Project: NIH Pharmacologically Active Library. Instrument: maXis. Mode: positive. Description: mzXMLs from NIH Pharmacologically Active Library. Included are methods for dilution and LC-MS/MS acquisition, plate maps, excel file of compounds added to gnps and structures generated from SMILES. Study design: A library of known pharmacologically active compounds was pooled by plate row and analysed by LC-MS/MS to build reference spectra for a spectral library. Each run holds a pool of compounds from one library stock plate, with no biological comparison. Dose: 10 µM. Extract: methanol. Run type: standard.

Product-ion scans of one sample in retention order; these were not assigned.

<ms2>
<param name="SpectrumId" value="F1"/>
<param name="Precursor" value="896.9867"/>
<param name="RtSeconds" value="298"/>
<x>178.8539 324.9149 329.9569 370.8589 433.0288 443.2416 456.4012 457.9417 458.9831 459.9866 460.2245 460.9835 461.9867 462.6731 462.9714 463.9817 476.9782 521.1549 576.7224 615.2881 625.0424 731.1846</x>
<int>13 12 9 11 12 18 10 11 100 33 10 84 14 12 18 12 14 9 13 10 11 12</int>
</ms2>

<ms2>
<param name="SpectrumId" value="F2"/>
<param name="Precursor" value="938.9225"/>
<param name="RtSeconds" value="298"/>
<x>117.8823 157.9683 160.9692 173.9872 180.9860 181.9952 182.9841 283.1120 300.7698 300.9424 324.9432 336.9383 488.9540 498.9244 499.9278 500.9232 501.9267 502.9179 503.9224 504.9316 505.8926 936.9261</x>
<int>5 5 5 5 13 5 10 5 6 5 8 6 5 73 21 100 30 72 13 12 5 6</int>
</ms2>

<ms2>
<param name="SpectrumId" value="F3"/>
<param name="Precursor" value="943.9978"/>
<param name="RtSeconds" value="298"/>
<x>107.9610 149.9672 165.8336 180.9887 264.8955 306.8651 316.9814 318.9227 327.7012 392.8979 498.8131 500.9236 501.9220 502.9192 502.9825 503.9231 504.3136 504.9118 506.8938 811.3440 941.9477 944.0053</x>
<int>14 12 13 15 13 13 11 13 12 12 14 63 15 100 11 29 11 32 14 15 11 11</int>
</ms2>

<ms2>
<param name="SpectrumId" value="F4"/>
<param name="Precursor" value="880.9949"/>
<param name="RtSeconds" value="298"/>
<x>75.9661 119.8570 129.8403 180.9882 181.8288 181.9909 182.9834 183.9855 184.9781 232.7811 257.0012 291.1282 315.1061 401.7209 437.0038 438.0122 439.0001 440.0077 440.9984 441.9992 443.0003 443.9939</x>
<int>4 3 4 52 4 14 55 15 5 3 4 4 3 4 23 15 100 38 80 34 13 7</int>
</ms2>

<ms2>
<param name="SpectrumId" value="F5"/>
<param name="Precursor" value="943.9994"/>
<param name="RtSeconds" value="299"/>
<x>124.1171 159.1538 161.9860 180.9824 203.0389 219.0322 233.1518 302.9276 326.9608 334.9286 427.0320 498.9196 499.6849 500.9229 501.9308 502.9176 502.9782 503.9234 504.9185 505.9199 715.2186 943.9867</x>
<int>16 14 17 16 24 15 13 14 19 13 14 20 14 90 24 100 15 39 64 20 15 17</int>
</ms2>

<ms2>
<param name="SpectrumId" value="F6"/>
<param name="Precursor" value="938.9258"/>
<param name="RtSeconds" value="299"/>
<x>159.0960 181.9952 185.8443 319.9366 321.9346 334.9410 336.9380 338.9411 346.9327 401.0220 421.1462 498.9228 499.9274 500.9223 501.9225 502.4918 502.9203 503.9231 504.2198 504.9119 518.9355 936.9089</x>
<int>4 4 5 4 4 5 5 5 6 6 4 38 16 100 27 5 61 9 4 20 4 4</int>
</ms2>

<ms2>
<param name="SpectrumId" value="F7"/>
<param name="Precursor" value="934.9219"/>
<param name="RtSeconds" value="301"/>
<x>120.0816 153.0517 218.1923 256.9006 270.2872 285.0511 318.9265 334.9442 336.9317 344.9354 398.0714 498.9201 499.9305 500.9261 501.3014 501.9273 502.7061 502.9229 541.7512 553.6568 621.9813 709.3599</x>
<int>11 15 12 13 12 14 13 16 12 13 13 98 94 100 13 19 13 68 12 13 14 13</int>
</ms2>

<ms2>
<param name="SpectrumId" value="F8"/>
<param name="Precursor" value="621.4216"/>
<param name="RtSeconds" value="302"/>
<x>194.9337 223.1504 225.2783 236.0723 270.8731 289.8494 314.6682 315.1026 338.1562 341.1568 342.1574 409.1670 425.1133 427.0607 466.2204 475.2671 479.1933 486.1546 500.0586 578.8753 579.3016 619.4008</x>
<int>33 32 27 23 31 27 29 24 23 24 32 44 23 22 22 23 22 25 24 25 39 100</int>
</ms2>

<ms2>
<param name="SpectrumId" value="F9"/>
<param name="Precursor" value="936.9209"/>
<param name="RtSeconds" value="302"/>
<x>77.9320 172.0786 180.9931 220.0217 256.1513 318.8552 326.9414 477.7392 498.9216 499.9402 500.9157 501.7424 501.9262 502.9825 537.3913 538.4160 588.2654 637.3935 658.4173 727.0250 873.4036 881.7288</x>
<int>20 24 19 19 18 17 20 18 36 23 100 20 24 18 21 19 19 18 21 19 22 20</int>
</ms2>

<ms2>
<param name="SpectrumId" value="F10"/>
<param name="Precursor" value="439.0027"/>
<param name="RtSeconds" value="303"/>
<x>50.9310 79.9390 132.1409 145.0112 148.0211 158.9779 162.0264 164.2125 173.9923 180.9870 181.9899 182.9847 184.9741 217.1085 255.0247 257.0161 297.8497 307.9676 311.1718 320.9909 437.1930 439.0071</x>
<int>9 6 6 8 6 8 6 5 5 100 15 39 6 7 8 8 6 6 5 6 6 10</int>
</ms2>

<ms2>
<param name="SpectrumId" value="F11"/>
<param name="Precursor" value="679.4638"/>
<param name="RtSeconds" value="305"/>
<x>54.9196 169.1021 247.1720 282.1215 319.0969 319.1466 436.2737 439.2053 446.8548 456.3283 458.5424 462.0695 475.0284 507.8103 523.7707 545.3749 552.2195 563.4544 635.0188 676.4029 677.4437 679.4539</x>
<int>10 14 13 12 11 10 10 11 10 10 14 15 11 11 10 9 10 10 11 9 10 100</int>
</ms2>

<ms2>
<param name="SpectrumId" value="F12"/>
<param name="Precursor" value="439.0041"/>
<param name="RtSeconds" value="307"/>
<x>81.0785 94.0607 101.0362 102.1255 158.9405 159.1187 160.9996 179.9684 180.0912 180.9871 181.9908 182.9839 190.8676 214.9149 219.1164 224.1029 240.1540 255.0114 301.6820 353.1493 437.1808 439.0096</x>
<int>12 11 11 15 12 16 14 10 11 100 41 44 10 9 10 14 9 10 12 12 10 9</int>
</ms2>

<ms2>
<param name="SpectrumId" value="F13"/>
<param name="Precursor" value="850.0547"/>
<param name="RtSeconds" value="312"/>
<x>161.0577 208.0783 227.9239 246.9250 303.1161 315.8098 322.1692 345.1351 348.1069 437.1940 438.1934 439.1961 446.8509 526.6950 543.9679 584.9780 585.2332 634.0567 691.6814 808.0107 809.0132 810.0185</x>
<int>6 6 8 6 7 7 6 6 6 100 28 12 6 6 6 6 6 6 6 17 6 6</int>
</ms2>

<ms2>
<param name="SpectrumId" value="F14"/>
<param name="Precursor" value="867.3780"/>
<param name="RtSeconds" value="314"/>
<x>85.1114 154.0800 156.1126 208.8454 215.1219 261.1382 319.3457 437.1938 438.2013 448.9904 449.0831 450.4719 453.1672 453.8550 454.1668 454.4854 455.1625 456.9861 484.9396 506.9584 558.4576 732.4712</x>
<int>5 5 4 4 4 4 4 12 5 4 4 5 100 4 43 5 16 4 4 4 5 5</int>
</ms2>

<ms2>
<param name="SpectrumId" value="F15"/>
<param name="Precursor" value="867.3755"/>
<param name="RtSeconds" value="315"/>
<x>204.1094 209.0870 229.0941 303.8878 330.6513 350.2190 378.8818 390.0821 404.1138 447.7176 451.2664 452.4933 453.1652 453.3129 454.1708 455.1670 456.1537 457.1540 548.8944 673.1301 675.9422 704.6651</x>
<int>4 3 3 4 5 4 4 4 4 5 4 4 100 3 33 11 4 7 4 4 4 3</int>
</ms2>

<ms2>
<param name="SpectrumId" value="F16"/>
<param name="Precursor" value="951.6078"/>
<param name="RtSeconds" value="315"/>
<x>106.0873 119.0890 193.8071 242.0916 256.7951 292.6788 334.8774 336.0659 371.0006 423.8174 437.1166 437.1911 438.1951 438.6798 439.1969 452.0151 455.1943 602.8754 711.1574 822.2538</x>
<int>3 4 4 4 3 4 4 3 3 3 3 100 35 3 14 3 3 5 4 3</int>
</ms2>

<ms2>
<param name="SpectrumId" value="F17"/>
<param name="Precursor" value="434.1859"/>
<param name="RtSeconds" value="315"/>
<x>105.0647 107.0847 108.0582 110.0285 119.0826 135.0770 147.0252 155.0005 156.0952 175.0415 180.9832 184.0739 185.0110 215.1365 220.7722 236.0936 246.1248 254.0563 254.1928 260.1421 285.1853 396.9361</x>
<int>35 40 52 36 39 53 41 37 36 40 100 38 33 33 41 34 34 38 35 38 65 37</int>
</ms2>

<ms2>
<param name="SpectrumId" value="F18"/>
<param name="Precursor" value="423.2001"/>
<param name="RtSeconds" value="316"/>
<x>110.0098 116.9335 120.0751 154.0753 169.0945 211.1039 214.1396 235.0004 241.1607 252.0431 260.1360 270.1859 282.1687 291.0878 309.1464 327.1182 331.2166 339.9047 341.2307 357.7462 365.1969 423.1965</x>
<int>14 20 17 14 14 18 16 26 16 21 16 19 16 17 14 19 17 19 17 17 16 100</int>
</ms2>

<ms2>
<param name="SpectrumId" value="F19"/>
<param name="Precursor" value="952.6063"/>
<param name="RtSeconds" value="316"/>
<x>133.9848 234.9180 293.1118 300.9152 329.1516 358.1604 386.9168 409.9206 413.2195 437.1227 437.1917 437.3100 438.1943 439.1975 440.1866 441.2981 537.4023 573.1295 590.0535 649.8813 656.3411 694.8365</x>
<int>11 8 7 6 7 6 6 6 7 6 100 7 51 7 7 7 8 6 7 7 7 9</int>
</ms2>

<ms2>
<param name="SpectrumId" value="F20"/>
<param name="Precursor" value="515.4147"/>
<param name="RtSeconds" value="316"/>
<x>48.9703 112.8419 115.0280 116.0270 154.1445 156.1451 158.9732 175.0443 179.9769 206.0878 225.0694 229.0522 230.0172 235.2384 258.8979 259.8946 260.8948 261.8944 262.8914 275.0627 331.2130 439.2142</x>
<int>9 12 10 13 10 11 10 10 11 15 12 12 11 10 99 11 100 23 27 12 10 10</int>
</ms2>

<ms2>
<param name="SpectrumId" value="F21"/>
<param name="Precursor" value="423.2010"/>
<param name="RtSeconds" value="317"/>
<x>89.9186 101.0203 117.0821 130.8892 149.1301 157.1116 181.0917 195.0646 199.1402 230.9388 245.1145 248.0430 250.9352 267.8746 276.1068 285.8954 289.0777 296.9132 318.8591 332.9032 341.2344 423.1958</x>
<int>11 11 10 14 11 10 9 15 9 14 12 10 12 10 10 12 9 9 10 13 10 100</int>
</ms2>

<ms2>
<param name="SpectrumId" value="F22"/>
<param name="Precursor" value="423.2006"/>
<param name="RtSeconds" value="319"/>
<x>109.0433 115.0556 150.0990 160.0892 165.9721 168.0969 171.1166 173.0958 175.1311 197.0627 227.1013 232.1015 236.0600 256.2470 290.9348 299.9421 304.8742 316.3688 329.1730 337.0045 405.1911 423.1976</x>
<int>18 14 14 19 13 15 14 14 17 13 14 15 14 20 14 17 14 15 15 14 14 100</int>
</ms2>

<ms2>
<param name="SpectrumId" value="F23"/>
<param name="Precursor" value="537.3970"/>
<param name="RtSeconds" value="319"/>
<x>99.0950 104.0594 105.0730 147.1026 152.9975 176.1467 277.1758 283.8997 323.2238 336.9168 344.9280 350.1709 350.9758 377.9219 386.4694 396.1279 401.2225 430.1347 433.9469 472.3473 534.3483 537.3936</x>
<int>24 28 25 33 34 29 23 26 28 24 30 28 29 31 34 30 23 34 24 21 25 100</int>
</ms2>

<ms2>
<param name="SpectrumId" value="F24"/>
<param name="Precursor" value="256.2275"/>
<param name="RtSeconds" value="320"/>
<x>79.0553 103.0406 105.0709 118.8833 146.9578 159.0308 160.0162 167.0611 171.0984 176.0308 185.0312 191.0903 198.1342 201.9768 211.8302 212.0968 217.0736 219.9037 230.0672 243.9565</x>
<int>42 61 41 51 45 27 35 39 32 100 38 32 33 55 15 26 38 36 35 32</int>
</ms2>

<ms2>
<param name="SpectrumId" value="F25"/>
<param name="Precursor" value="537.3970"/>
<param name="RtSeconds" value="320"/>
<x>111.9766 119.8679 213.0485 224.9020 253.1372 265.0737 273.1084 279.0843 288.1576 297.0192 324.1476 351.0390 355.2018 356.7865 429.9662 430.9663 431.9568 437.0806 451.4737 528.0201 535.2985 537.3996</x>
<int>37 53 35 42 31 46 31 31 30 40 31 36 31 42 35 37 37 35 32 29 33 100</int>
</ms2>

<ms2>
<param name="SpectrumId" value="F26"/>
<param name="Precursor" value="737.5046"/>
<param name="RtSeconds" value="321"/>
<x>141.0443 155.0674 355.1711 356.0012 356.9970 357.9868 395.9376 410.1418 411.1541 431.9692 438.2006 510.7749 524.9831 537.3787 629.8934 642.1306 644.2456 710.1071 717.9997 727.3823 734.9443 737.4991</x>
<int>7 7 7 7 8 7 7 7 10 8 8 7 7 7 7 10 7 8 7 7 10 100</int>
</ms2>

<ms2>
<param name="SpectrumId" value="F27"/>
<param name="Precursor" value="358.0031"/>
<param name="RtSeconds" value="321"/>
<x>205.0757 217.0746 230.0708 231.0764 232.0862 233.0859 247.0855 259.0738 260.0817 261.0841 311.0048 337.9897 338.9939 339.9904 340.9955</x>
<int>14 8 4 6 7 3 6 15 100 15 3 14 7 20 5</int>
</ms2>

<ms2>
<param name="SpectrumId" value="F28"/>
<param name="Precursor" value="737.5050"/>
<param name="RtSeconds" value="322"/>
<x>70.9683 271.1483 274.8545 305.8653 314.3047 329.1115 331.2090 357.9943 377.9720 402.1359 413.4821 436.9392 439.2095 457.2691 469.8373 520.2239 569.1951 570.0502 629.0994 659.3011 662.7399 737.5015</x>
<int>6 5 5 7 7 7 6 6 6 6 6 7 6 6 6 6 7 6 8 6 8 100</int>
</ms2>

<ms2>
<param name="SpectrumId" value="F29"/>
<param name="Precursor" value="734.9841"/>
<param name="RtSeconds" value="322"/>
<x>127.9895 189.9529 190.9197 284.0605 298.2107 298.8744 326.1718 357.9981 377.9664 393.9630 410.2547 411.9577 411.9900 416.9252 453.9130 458.2272 474.3607 487.8896 513.2790 523.3974 557.1134 603.2960</x>
<int>59 56 46 71 53 50 47 55 47 50 59 100 47 63 47 54 51 71 73 51 56 49</int>
</ms2>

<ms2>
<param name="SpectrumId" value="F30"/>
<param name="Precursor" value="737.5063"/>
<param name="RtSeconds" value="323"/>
<x>233.1001 282.9446 314.2658 317.2012 325.2701 331.8795 339.3908 356.6775 420.1093 437.1866 441.0216 445.2869 487.0634 522.9557 525.1382 530.7402 537.4189 539.4094 569.3138 580.5526 642.3576 737.4984</x>
<int>9 12 8 11 9 8 10 10 11 17 11 10 11 9 12 9 14 9 9 9 9 100</int>
</ms2>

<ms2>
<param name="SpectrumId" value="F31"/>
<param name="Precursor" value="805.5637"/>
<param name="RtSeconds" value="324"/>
<x>145.0746 163.9959 191.1508 222.9333 394.0270 438.1881 439.8020 475.1933 478.1265 511.8280 537.4041 538.3652 538.4056 539.3932 543.9397 584.1307 633.8658 661.1217 679.0455 708.6705 724.6334 786.4069</x>
<int>24 36 29 25 32 26 25 26 29 40 100 31 65 26 26 26 32 23 27 25 28 24</int>
</ms2>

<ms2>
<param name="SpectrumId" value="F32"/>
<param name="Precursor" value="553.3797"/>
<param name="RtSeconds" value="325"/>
<x>115.9626 117.9580 119.9535 167.9524 233.0090 269.0745 299.1154 307.0570 307.2488 309.0901 321.9547 328.9455 337.6807 349.1325 362.8802 366.1786 392.8507 399.1362 404.8225 438.1904 503.9518 515.2560</x>
<int>100 54 50 37 35 34 44 34 45 39 49 43 39 36 37 38 35 34 37 55 34 41</int>
</ms2>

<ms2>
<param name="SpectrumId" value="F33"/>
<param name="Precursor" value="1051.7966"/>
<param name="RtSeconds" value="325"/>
<x>119.9965 257.1111 282.9480 307.1721 371.1312 396.8015 423.8750 437.2139 439.2054 461.0521 474.9332 487.1426 498.5422 502.2197 535.6027 537.3952 538.3992 538.5070 539.3838 539.3923 944.0138 958.1066</x>
<int>8 10 8 7 7 8 9 7 8 8 8 9 7 8 7 100 42 8 18 16 7 7</int>
</ms2>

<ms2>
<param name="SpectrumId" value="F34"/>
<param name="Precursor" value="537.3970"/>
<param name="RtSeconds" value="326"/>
<x>135.0049 151.9456 163.1915 189.0433 205.0831 208.0122 232.9209 238.9495 266.9728 272.9210 284.1747 290.9721 310.0777 330.1920 376.2252 413.9922 415.8288 431.9694 441.9878 480.4839 520.1469 537.3944</x>
<int>18 13 14 13 14 13 17 13 13 13 13 17 21 14 13 13 13 13 13 15 17 100</int>
</ms2>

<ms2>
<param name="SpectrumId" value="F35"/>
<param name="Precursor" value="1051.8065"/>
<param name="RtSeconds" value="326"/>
<x>113.0957 114.1054 129.0523 131.0565 193.1234 201.1319 339.0793 355.7535 365.0939 462.8744 502.8532 504.2958 536.2985 537.3915 538.3920 538.4716 539.1923 539.3971 611.5222 617.4575 776.5867 934.0054</x>
<int>12 14 27 12 11 13 10 13 12 12 13 11 12 100 71 13 11 27 12 16 12 13</int>
</ms2>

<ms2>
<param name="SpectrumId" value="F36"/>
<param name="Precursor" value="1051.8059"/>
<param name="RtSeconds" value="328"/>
<x>76.0564 115.0877 129.0536 130.0582 345.2459 357.0686 369.2204 427.2870 428.9426 429.9778 459.2419 500.9003 527.7413 534.0608 537.3920 538.3989 539.3902 734.6765 750.7589 813.5739 835.6923 1006.9457</x>
<int>9 9 21 14 7 7 12 8 8 9 8 7 8 8 100 61 8 10 8 8 7 7</int>
</ms2>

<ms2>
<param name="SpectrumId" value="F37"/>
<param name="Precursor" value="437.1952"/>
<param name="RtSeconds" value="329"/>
<x>102.9276 141.9370 145.1059 168.0918 175.1049 180.9886 182.9857 229.7938 246.1157 257.0251 258.0152 283.0955 284.1949 303.1253 343.2446 351.2594 367.0324 431.8910 435.1939 437.1955</x>
<int>46 41 50 38 37 23 50 19 34 33 22 27 14 37 15 21 35 14 34 100</int>
</ms2>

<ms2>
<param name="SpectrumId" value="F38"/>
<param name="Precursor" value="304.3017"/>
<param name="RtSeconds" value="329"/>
<x>80.8976 91.0558 103.9904 133.0648 134.0907 143.0894 178.9552 188.1469 194.0984 211.1385 212.2351 214.1511 214.9178 214.9908 216.8714 232.7661 251.1464 262.9298 284.1614</x>
<int>8 64 67 86 22 59 53 70 62 41 100 56 69 23 20 64 42 53 58</int>
</ms2>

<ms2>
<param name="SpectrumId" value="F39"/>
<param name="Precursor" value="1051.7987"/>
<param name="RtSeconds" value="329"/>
<x>155.9636 160.8482 199.0936 295.1700 339.2957 363.1724 437.1902 453.1673 475.9185 478.9802 501.9657 537.3916 537.4605 538.3932 539.3917 573.0674 639.7427 643.2715 696.1118 922.0311 940.0924 944.0327</x>
<int>7 6 7 6 6 7 6 6 10 8 8 100 6 41 15 6 6 7 7 7 7 6</int>
</ms2>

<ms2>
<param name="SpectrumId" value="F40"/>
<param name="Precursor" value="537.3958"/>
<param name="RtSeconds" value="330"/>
<x>117.9342 133.0647 211.1211 217.0882 237.9230 258.1974 275.2077 288.9015 303.1945 319.1824 342.2164 362.8764 363.9008 376.2484 390.2632 413.9397 426.2633 430.2090 437.1973 444.6657 463.1786 537.3959</x>
<int>30 26 24 23 25 24 30 19 22 18 25 19 25 20 20 19 24 21 20 20 24 100</int>
</ms2>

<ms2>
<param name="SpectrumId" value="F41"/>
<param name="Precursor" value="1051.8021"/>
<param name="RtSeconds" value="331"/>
<x>107.9673 129.0523 130.0605 147.9850 285.1048 383.0465 437.1899 439.2097 487.0856 487.8634 516.3455 530.9009 536.5566 537.3892 538.3362 538.3992 539.3979 541.5693 610.7252 727.7391 814.5734 840.5613</x>
<int>7 22 11 11 8 10 8 7 8 7 7 10 8 100 7 39 16 7 8 13 8 8</int>
</ms2>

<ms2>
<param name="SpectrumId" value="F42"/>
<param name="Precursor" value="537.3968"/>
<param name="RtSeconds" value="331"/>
<x>106.9645 176.0331 195.1145 198.9279 202.1070 204.0043 227.1043 230.0834 248.8271 266.0468 283.8427 301.1809 318.0633 319.1113 319.9225 323.1569 442.0047 446.0477 454.6598 488.4087 491.9295 537.3931</x>
<int>16 14 16 16 17 16 13 13 14 16 18 14 15 16 17 16 16 14 14 17 14 100</int>
</ms2>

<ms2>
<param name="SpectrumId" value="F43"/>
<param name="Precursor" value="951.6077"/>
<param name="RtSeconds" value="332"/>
<x>129.9924 147.1123 282.2354 284.9637 304.1206 317.1305 323.1452 339.1307 370.2116 375.1644 435.1888 436.1673 437.1899 438.2050 517.1418 518.0294 537.3903 538.3868 585.7678 674.1432 678.0764 682.3069</x>
<int>17 19 19 17 26 20 20 18 17 22 26 18 55 20 18 19 100 28 23 19 22 18</int>
</ms2>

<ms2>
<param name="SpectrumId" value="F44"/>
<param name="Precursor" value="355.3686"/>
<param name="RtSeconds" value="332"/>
<x>97.0471 107.0469 117.0669 119.0847 130.8857 186.1320 205.0775 211.9548 221.0652 255.1236 255.2285 259.0680 260.0794 263.1331 276.0702 289.1147 296.2954 310.0077 311.0037 317.1460 326.1539 340.0014</x>
<int>60 26 32 28 38 45 36 26 30 28 28 44 83 32 32 38 100 27 32 29 40 28</int>
</ms2>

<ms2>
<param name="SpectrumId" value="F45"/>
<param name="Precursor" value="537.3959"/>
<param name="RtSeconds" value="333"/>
<x>109.0973 173.0617 180.9871 294.0972 317.1390 321.1981 322.0334 328.1519 339.1270 354.1748 369.1953 407.3052 416.9294 417.2261 426.7976 432.8758 442.4799 464.4773 472.2521 484.2477 507.2456 512.2245</x>
<int>60 74 57 60 70 64 66 66 85 74 72 68 100 64 62 72 98 79 100 68 58 72</int>
</ms2>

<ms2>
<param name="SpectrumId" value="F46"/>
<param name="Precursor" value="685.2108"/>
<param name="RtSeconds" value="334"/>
<x>79.9854 128.1089 176.9135 208.0639 214.0578 247.9393 252.9379 254.1326 299.0534 315.1910 340.0586 345.9971 354.0984 355.0981 356.0978 357.0964 358.8611 367.1848 374.1010 391.1917 445.3962 534.2033</x>
<int>15 13 16 15 22 18 16 18 17 14 17 15 100 22 75 25 16 14 17 17 15 20</int>
</ms2>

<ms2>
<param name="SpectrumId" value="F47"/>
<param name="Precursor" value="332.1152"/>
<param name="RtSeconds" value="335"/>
<x>68.0627 90.0148 100.1040 102.0470 119.0804 123.0455 124.0492 126.0148 137.0570 151.0783 154.0173 167.0701 179.1043 180.9335 184.0729 194.0955 212.0692 213.0741 224.1148 247.9205 260.0428 288.9116</x>
<int>17 15 15 15 15 15 15 28 17 15 100 17 16 15 15 15 49 28 15 15 16 16</int>
</ms2>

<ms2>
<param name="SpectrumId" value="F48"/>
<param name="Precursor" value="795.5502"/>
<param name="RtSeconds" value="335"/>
<x>187.0645 227.1043 259.9529 262.0591 284.0539 301.9417 366.8721 374.1164 394.8652 405.8604 457.1585 468.8758 480.7545 537.3930 538.4023 608.1898 612.4282 625.9386 666.9431 709.9907 711.2958 711.6250</x>
<int>84 74 68 68 76 72 70 62 100 60 70 62 94 68 60 66 66 60 70 76 62 60</int>
</ms2>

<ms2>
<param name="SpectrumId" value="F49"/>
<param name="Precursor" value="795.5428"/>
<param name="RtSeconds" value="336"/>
<x>204.0584 205.1260 277.1395 290.2869 335.9167 343.1524 369.9131 393.1744 421.3303 465.1856 469.0959 503.5947 537.3778 537.4286 538.3903 561.9772 584.1312 686.7542 700.5192 731.9711 733.2910 795.5447</x>
<int>22 24 24 22 23 17 20 17 17 25 22 18 20 33 29 17 23 17 18 18 23 100</int>
</ms2>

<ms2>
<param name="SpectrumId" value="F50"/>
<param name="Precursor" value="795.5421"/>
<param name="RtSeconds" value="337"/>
<x>220.9794 241.0494 271.3386 357.1365 369.2167 376.8858 388.9316 396.6828 413.2598 431.2666 488.0130 510.0244 518.2968 526.3753 536.0913 538.3962 543.7591 581.2245 619.8835 643.2513 658.1011 750.5684</x>
<int>75 51 51 71 49 78 54 49 67 100 81 63 56 54 67 87 51 62 67 52 52 73</int>
</ms2>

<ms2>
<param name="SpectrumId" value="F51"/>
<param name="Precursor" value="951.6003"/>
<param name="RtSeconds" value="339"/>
<x>146.0544 158.9631 246.0782 265.9593 301.1395 360.9228 372.8857 389.1593 436.1951 437.1933 438.2006 439.1969 439.2043 440.1948 512.8330 522.0053 537.1333 537.3933 538.4029 539.3950 579.0050 822.9911</x>
<int>20 17 16 14 21 25 13 18 16 95 46 19 17 15 22 17 14 100 60 17 15 15</int>
</ms2>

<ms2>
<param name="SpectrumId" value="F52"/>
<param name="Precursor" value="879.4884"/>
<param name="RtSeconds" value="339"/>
<x>259.8985 271.9881 303.1149 306.1789 318.1734 333.1645 389.1828 416.8524 431.2387 437.1957 443.2270 447.0950 459.2411 461.2601 465.1844 466.1906 504.1933 537.3640 537.4285 581.3157 778.3630 779.3906</x>
<int>47 51 64 49 49 46 45 42 53 81 100 43 42 65 78 46 47 45 47 49 46 52</int>
</ms2>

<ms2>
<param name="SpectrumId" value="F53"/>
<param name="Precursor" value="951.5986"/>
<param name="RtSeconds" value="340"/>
<x>117.1207 159.0509 163.1127 291.9916 307.9156 352.9099 367.0017 382.8595 390.2317 407.1726 437.1930 438.1886 438.2216 438.2987 438.8885 456.9798 495.1660 503.7597 537.3989 538.3942 539.3784 595.3928</x>
<int>21 28 18 30 20 18 18 20 19 22 85 35 21 17 18 17 18 18 100 44 20 20</int>
</ms2>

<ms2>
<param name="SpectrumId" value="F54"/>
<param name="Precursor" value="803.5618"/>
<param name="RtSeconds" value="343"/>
<x>183.1085 193.2450 198.0556 231.9134 233.0970 248.0865 279.1241 289.1476 292.3520 307.1719 390.7979 403.3300 416.8926 419.1714 465.1594 497.9955 537.3913 537.5662 538.3954 539.3917 556.2632 606.7815</x>
<int>7 6 6 7 7 7 7 8 8 11 7 9 9 7 8 7 100 7 55 15 7 7</int>
</ms2>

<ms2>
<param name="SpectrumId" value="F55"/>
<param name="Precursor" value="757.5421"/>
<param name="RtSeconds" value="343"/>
<x>175.1099 234.9909 247.1501 281.1896 360.8468 362.9558 373.9045 383.8413 400.0988 445.2952 451.9813 461.8685 468.7635 503.1208 531.4373 537.3946 538.4005 539.3776 540.4175 657.6564 713.0594 714.3563</x>
<int>11 8 7 8 8 8 9 7 8 8 7 8 8 8 9 100 35 14 11 12 10 8</int>
</ms2>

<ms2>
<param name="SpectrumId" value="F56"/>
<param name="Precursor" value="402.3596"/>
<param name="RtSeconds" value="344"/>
<x>101.9505 104.0654 114.0905 121.0387 146.0904 148.1447 151.1076 182.0972 202.0361 203.0645 204.0383 208.1298 211.1210 226.1154 243.1364 255.1615 269.1788 272.8979 283.2606 283.9867 284.2636 293.2443</x>
<int>13 19 17 13 18 13 15 21 12 15 12 20 17 15 18 16 15 18 100 12 32 16</int>
</ms2>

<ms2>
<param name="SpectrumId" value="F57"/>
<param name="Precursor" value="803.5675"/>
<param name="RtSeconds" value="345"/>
<x>189.0460 213.0891 216.9532 289.1415 360.9149 369.2010 379.7773 386.2041 445.1314 448.8260 468.8971 477.8609 521.9093 528.7429 537.3919 537.5526 538.4033 540.3884 643.0538 643.8364 677.3298 723.4925</x>
<int>13 14 19 22 18 16 14 17 15 14 15 17 17 16 85 25 100 16 17 14 17 14</int>
</ms2>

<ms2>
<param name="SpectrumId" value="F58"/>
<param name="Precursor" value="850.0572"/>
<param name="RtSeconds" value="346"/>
<x>146.9505 216.9474 226.9572 289.1450 299.0120 313.1695 329.1765 338.9509 339.9263 408.2053 414.8592 431.9568 503.2012 524.2491 539.3262 552.9401 562.7319 657.7025 676.0056 693.9493 807.9932 846.4860</x>
<int>41 30 30 36 28 30 30 30 28 29 27 38 30 27 27 26 32 28 32 33 100 30</int>
</ms2>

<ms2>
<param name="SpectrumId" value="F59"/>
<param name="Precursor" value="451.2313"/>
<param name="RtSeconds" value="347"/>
<x>140.0722 149.8308 179.1469 217.9424 227.1822 231.0837 232.1287 237.1254 239.1556 264.9052 276.1627 285.1081 297.0947 313.1836 319.7799 325.9274 333.7131 345.1830 445.5096 449.2919 449.7289 451.2265</x>
<int>11 8 6 10 9 7 8 8 10 8 7 10 8 5 5 9 6 9 6 7 7 100</int>
</ms2>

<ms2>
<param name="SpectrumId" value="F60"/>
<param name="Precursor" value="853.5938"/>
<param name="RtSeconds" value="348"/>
<x>161.0577 338.0941 339.0939 339.1269 395.3359 401.0111 445.1316 452.9424 461.0007 466.2548 514.8178 524.9330 537.3939 539.3864 589.7676 601.8254 634.6278 644.5842 675.9819 755.4916 762.2492 808.0222</x>
<int>55 44 76 59 54 49 62 50 55 46 45 48 100 46 61 50 54 56 55 67 52 55</int>
</ms2>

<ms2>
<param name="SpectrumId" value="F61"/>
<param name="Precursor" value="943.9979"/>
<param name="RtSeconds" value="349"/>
<x>325.1770 326.1765 427.2443 428.2474 429.2489 943.9897</x>
<int>30 4 100 35 9 3</int>
</ms2>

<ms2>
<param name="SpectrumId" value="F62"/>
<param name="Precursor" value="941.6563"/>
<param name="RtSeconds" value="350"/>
<x>325.1761 326.1805 427.2442 428.2468 429.2491</x>
<int>23 4 100 28 6</int>
</ms2>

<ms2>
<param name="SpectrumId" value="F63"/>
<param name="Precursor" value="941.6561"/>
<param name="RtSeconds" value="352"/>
<x>325.1772 326.1775 427.2446 428.2462 429.2488 537.3937</x>
<int>16 6 100 26 4 3</int>
</ms2>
